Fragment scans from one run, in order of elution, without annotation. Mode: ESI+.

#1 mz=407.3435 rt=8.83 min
# mass  abundance
132.1012  8.89
161.1360  9.97
184.0732  54.79
207.1429  8.89
237.1687  9.97
264.2690  47.95
265.2716  9.25
313.2786  7.81
359.2899  8.17
383.0628  8.53
405.2957  7.69
405.3424  11.30
405.3662  7.69
407.3405  100.00

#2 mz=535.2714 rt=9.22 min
# mass  abundance
252.2696  17.13
264.2691  100.00
265.2730  4.11
282.2797  24.68
507.2745  6.81
535.2718  56.49

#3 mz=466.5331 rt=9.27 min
# mass  abundance
86.0957  5.65
99.1186  6.10
112.0187  5.55
124.1192  5.74
126.0936  7.47
194.1249  6.29
209.1635  5.55
242.2810  16.66
309.2556  10.02
322.3450  8.20
381.2849  5.55
430.3212  6.65
464.3314  10.75
466.5318  100.00

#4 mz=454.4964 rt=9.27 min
# mass  abundance
86.0957  12.10
98.0942  13.17
163.1414  11.57
197.0634  10.85
219.1239  11.74
226.2446  10.85
231.0914  12.82
254.2770  21.53
282.3120  16.72
295.3114  11.21
354.3391  11.03
406.3362  11.92
436.4829  16.37
454.4955  100.00

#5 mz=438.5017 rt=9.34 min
# mass  abundance
91.0927  13.31
111.1284  12.16
114.1134  15.37
143.0835  12.84
155.1525  17.43
158.1529  14.45
296.3336  14.90
349.3083  12.38
362.3112  13.07
398.3538  13.99
420.3634  12.61
430.2882  14.67
436.3958  14.45
438.5052  100.00

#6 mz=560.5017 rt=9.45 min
# mass  abundance
103.0762  4.38
122.0926  5.36
132.9756  4.46
136.0788  6.25
147.1113  4.95
184.0764  6.09
192.1364  5.68
231.1162  5.28
319.3137  4.38
332.2256  6.09
371.3313  4.54
486.2815  4.54
532.6443  5.11
560.5026  100.00

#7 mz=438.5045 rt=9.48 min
# mass  abundance
91.0570  13.87
101.0619  15.82
109.0992  12.50
135.1136  19.53
147.0800  13.67
179.1436  12.50
203.1772  12.70
255.1775  14.06
273.1918  13.67
312.1402  12.89
326.3032  26.56
413.2264  14.84
436.4387  13.48
438.5057  100.00

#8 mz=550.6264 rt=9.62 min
# mass  abundance
133.0622  8.98
150.0791  8.84
168.0963  9.53
213.1621  8.70
220.1814  9.81
264.2774  13.12
270.2779  16.85
293.2038  8.98
411.3833  13.40
412.3869  12.02
473.9234  9.12
508.5417  18.79
548.3826  8.98
550.6246  100.00

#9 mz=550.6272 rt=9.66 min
# mass  abundance
97.0633  15.55
97.1005  13.02
123.1203  11.57
163.1491  11.93
174.0974  13.75
237.2144  11.93
260.2369  12.48
270.2759  17.36
276.2275  11.93
283.2742  12.12
311.2927  12.30
425.1947  14.10
504.5258  11.93
550.6293  100.00

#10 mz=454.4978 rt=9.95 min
# mass  abundance
146.0952  12.41
184.0740  16.97
193.1736  13.13
198.2206  16.78
226.2508  28.30
246.0993  28.47
254.2811  22.81
294.3174  31.40
295.3167  12.41
340.3246  18.25
368.2613  14.97
416.3593  12.41
436.4860  17.33
454.4987  100.00

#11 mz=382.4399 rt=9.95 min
# mass  abundance
105.0756  14.32
107.0830  11.57
113.0628  12.94
121.0973  20.79
166.1002  11.96
179.1273  11.96
209.0585  13.33
214.1709  15.88
214.2513  19.60
215.2549  12.16
221.1915  12.35
264.2696  19.60
324.3192  10.78
382.4393  100.00

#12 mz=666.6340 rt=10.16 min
# mass  abundance
123.1161  16.31
252.2689  28.05
253.2715  15.87
264.2688  100.00
265.2742  23.91
282.2873  17.82
283.2761  15.00
284.2776  17.40
311.2872  24.35
319.2957  15.65
624.5637  16.96
648.6308  15.00
663.6697  15.00
664.5818  15.22

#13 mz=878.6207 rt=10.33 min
# mass  abundance
184.0721  52.98
258.1801  20.23
264.2685  35.33
265.2644  28.78
282.2866  25.63
305.9842  45.87
518.4916  45.29
519.4846  26.49
536.5019  100.00
537.5028  45.87
554.5125  26.78
575.5020  23.65
576.5066  21.36
698.5526  45.58

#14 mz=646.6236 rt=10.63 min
# mass  abundance
62.8870  11.04
119.0848  11.38
126.1008  12.40
207.1376  11.71
262.2549  17.32
264.2701  100.00
282.2810  23.43
285.2072  12.56
375.3031  10.69
473.4581  10.86
602.6255  12.90
615.5896  11.88
644.6118  14.60
646.6206  26.32

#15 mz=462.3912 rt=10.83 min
# mass  abundance
83.0812  16.19
92.0479  16.63
110.1105  18.41
113.0713  16.41
121.0668  24.83
137.1383  17.74
162.0671  17.96
207.1750  15.97
262.2399  14.86
293.2627  16.41
331.7800  20.18
421.3460  23.06
422.2699  15.08
462.3927  100.00

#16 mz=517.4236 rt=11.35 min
# mass  abundance
101.0677  51.53
124.0861  61.54
136.0879  52.34
260.2123  46.93
275.2110  55.41
357.3344  50.00
426.3393  47.70
471.3945  52.34
514.5377  85.39
515.4476  72.32
515.5021  63.89
515.5184  69.25
515.5336  49.23
517.4217  100.00

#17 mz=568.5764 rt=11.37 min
# mass  abundance
120.0583  22.34
143.0885  30.66
145.1024  26.00
264.2669  28.66
280.3031  21.67
311.2965  36.01
312.2943  35.01
313.2664  24.00
338.0586  21.67
461.4240  23.33
487.5135  22.00
510.5630  24.33
566.5740  35.33
568.5803  100.00

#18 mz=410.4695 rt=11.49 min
# mass  abundance
94.0820  16.37
112.0899  13.22
123.1176  13.22
127.1108  16.37
139.0740  12.82
158.1524  15.98
174.0050  14.99
184.0745  14.79
209.9235  14.79
264.2659  12.62
265.2730  16.97
281.2476  13.22
326.3440  12.23
410.4707  100.00

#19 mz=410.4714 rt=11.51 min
# mass  abundance
81.0678  15.67
83.0848  16.11
84.0807  14.34
87.0465  20.31
95.0864  17.44
106.0621  14.58
119.0824  14.58
132.0966  18.98
149.0171  17.22
184.0751  22.74
257.1624  14.34
318.2060  13.90
365.8849  14.79
410.4710  100.00

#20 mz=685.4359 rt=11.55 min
# mass  abundance
115.0243  12.84
147.1353  14.59
239.0910  13.82
265.2744  12.45
281.0424  13.43
302.0590  12.06
313.2928  12.45
339.2951  11.87
355.0707  16.74
545.7108  12.06
620.5499  12.45
683.4501  14.59
683.6168  21.79
685.4357  100.00

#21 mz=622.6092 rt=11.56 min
# mass  abundance
125.0956  21.89
252.2695  56.74
264.2687  100.00
265.2721  57.28
282.2796  24.33
440.4673  19.19
520.5831  20.54
536.5782  20.28
557.1422  27.83
604.6268  24.87
619.6057  22.44
620.4365  20.54
620.4839  23.24
620.5800  21.35

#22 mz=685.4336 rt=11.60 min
# mass  abundance
118.0972  5.68
178.1175  6.54
224.0714  5.76
251.2512  5.50
284.2936  5.76
402.9453  5.59
497.2672  6.19
545.3984  5.42
609.3839  6.45
665.5300  10.14
682.5943  6.10
683.3763  10.92
683.6284  6.88
685.4335  100.00

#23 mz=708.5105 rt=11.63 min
# mass  abundance
184.0762  9.74
439.2068  10.25
495.2630  42.04
496.2815  10.97
551.3275  85.94
552.3357  21.53
565.5547  9.95
607.3915  86.47
608.3927  35.08
609.3981  16.92
663.4509  100.00
664.4557  59.08
665.4634  19.80
666.4647  9.95

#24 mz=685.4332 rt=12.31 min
# mass  abundance
180.1821  9.11
216.1854  9.25
299.1461  10.28
300.2852  11.16
392.2162  9.84
403.1089  11.90
515.4425  10.28
516.3365  13.51
552.3220  15.12
565.5618  8.96
609.3960  13.37
682.5187  11.90
683.6019  12.63
685.4312  100.00

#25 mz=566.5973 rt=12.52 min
# mass  abundance
95.0830  6.95
252.2688  17.35
256.2644  6.82
264.2687  100.00
264.3202  5.01
265.2729  20.67
282.2770  9.01
283.2799  6.14
292.2998  6.82
310.3055  5.76
508.5470  7.14
522.5579  8.70
548.5365  10.33
564.6474  7.89

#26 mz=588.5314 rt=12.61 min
# mass  abundance
111.1180  11.62
124.1147  13.60
148.0841  11.40
241.2017  16.00
301.1401  11.40
367.2505  15.58
418.2549  12.50
424.4897  14.26
431.3031  13.16
545.3753  11.62
557.5587  13.38
586.4473  22.58
586.6035  25.00
588.5299  100.00

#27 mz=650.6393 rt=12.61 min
# mass  abundance
121.0993  9.52
160.1290  9.17
207.2227  8.27
264.2670  100.00
265.2727  30.91
282.2790  21.52
309.3287  7.48
368.3874  11.10
382.3623  7.14
522.6011  11.44
630.6187  8.95
632.6339  8.27
647.6260  14.27
648.6117  8.83

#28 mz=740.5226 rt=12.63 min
# mass  abundance
91.0570  13.76
109.0971  13.24
125.1337  12.23
164.0072  43.80
184.0720  79.79
265.2488  13.59
313.2741  23.77
577.5256  14.09
599.5026  100.00
600.5035  30.74
603.5367  62.50
697.4831  22.75
699.4733  17.49
740.5164  63.48

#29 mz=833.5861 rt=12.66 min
# mass  abundance
114.1520  12.28
146.9811  17.80
177.1088  11.92
184.0726  100.00
490.2263  12.10
628.5391  15.31
631.6237  16.55
649.5230  34.16
649.6412  13.34
650.5267  27.76
773.5141  41.11
775.5230  14.94
811.6793  16.19
833.5909  35.40

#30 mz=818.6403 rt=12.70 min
# mass  abundance
135.1227  7.54
184.0733  100.00
185.0760  15.48
186.0820  10.21
264.2683  21.57
282.2816  7.24
616.6022  8.46
617.6051  10.29
618.6202  10.75
634.6220  13.11
635.6092  8.15
760.5866  18.68
761.5869  21.19
816.7006  6.86

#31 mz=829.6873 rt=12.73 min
# mass  abundance
146.9827  21.67
184.0736  100.00
264.2684  33.91
265.2715  16.28
630.6175  34.45
645.4855  14.94
646.4981  17.36
648.6266  33.25
649.5125  24.23
769.4736  17.49
769.5496  14.27
773.5094  18.98
810.6763  16.96
811.6768  14.81

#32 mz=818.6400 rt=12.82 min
# mass  abundance
147.0920  4.86
184.0733  100.00
185.0754  6.82
186.0773  7.09
223.0943  4.86
252.2710  4.60
264.2677  13.72
577.5255  5.68
616.6051  6.69
634.6136  5.47
636.6151  5.00
760.5908  23.91
761.5887  6.42
762.6019  7.97

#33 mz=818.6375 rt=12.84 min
# mass  abundance
184.0736  100.00
264.2702  13.85
616.6110  4.07
617.6013  4.32
618.5992  4.57
634.6110  5.86
634.6475  5.51
635.6239  5.61
760.5863  17.38
761.5892  10.08
797.6776  5.11

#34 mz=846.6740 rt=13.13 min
# mass  abundance
101.0776  5.18
184.0724  100.00
185.0729  11.54
186.0792  6.49
659.5998  5.83
661.6141  11.54
662.6132  8.52
684.6542  5.57
727.7501  4.46
782.5609  9.31
786.5995  6.49
788.6106  14.28
789.6172  8.52
844.5090  5.37

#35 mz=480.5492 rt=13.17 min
# mass  abundance
95.0876  10.74
148.0889  11.44
245.1633  10.91
254.2889  14.78
256.2988  10.39
263.0898  10.74
310.3437  13.38
323.3249  12.32
355.3490  10.39
382.3273  11.80
433.2125  12.50
437.0771  12.15
464.5184  15.32
480.5493  100.00

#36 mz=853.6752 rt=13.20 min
# mass  abundance
184.0718  86.47
575.5043  42.82
579.5300  25.15
671.6142  37.30
672.5696  25.15
723.4848  46.41
725.4998  24.58
782.5626  100.00
783.5634  77.64
784.4769  30.93
794.6019  57.18
795.6157  41.43
850.6662  25.98
853.6747  93.65

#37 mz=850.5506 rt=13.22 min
# mass  abundance
184.0723  100.00
522.5968  11.98
548.2250  11.54
576.5040  14.87
577.5159  12.41
670.6103  13.85
671.6019  16.59
760.5793  12.84
782.5688  52.83
783.5751  25.24
784.5778  12.84
788.6225  24.82
789.6223  22.08
792.5934  23.52

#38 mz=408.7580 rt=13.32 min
# mass  abundance
97.1027  16.30
124.9993  21.88
131.0030  17.64
163.0141  22.33
174.9923  24.78
184.0712  100.00
189.0081  27.00
197.9466  14.73
203.0200  21.42
206.0464  16.52
214.0053  14.95
228.9333  17.41
240.0706  15.17
264.2701  62.50

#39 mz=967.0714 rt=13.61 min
# mass  abundance
208.0768  15.50
248.9914  18.43
267.1068  15.05
367.9411  15.50
708.6113  19.56
728.7488  14.38
732.5369  22.92
780.0357  23.14
786.3946  16.86
788.7819  18.87
840.7549  16.17
845.0718  15.28
922.0103  100.00
923.0082  23.38

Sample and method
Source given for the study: Homo sapiens
Acquired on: maXis
Material: fermented food
Food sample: FF5
Project: CF Sputum vs. Food
MassIVE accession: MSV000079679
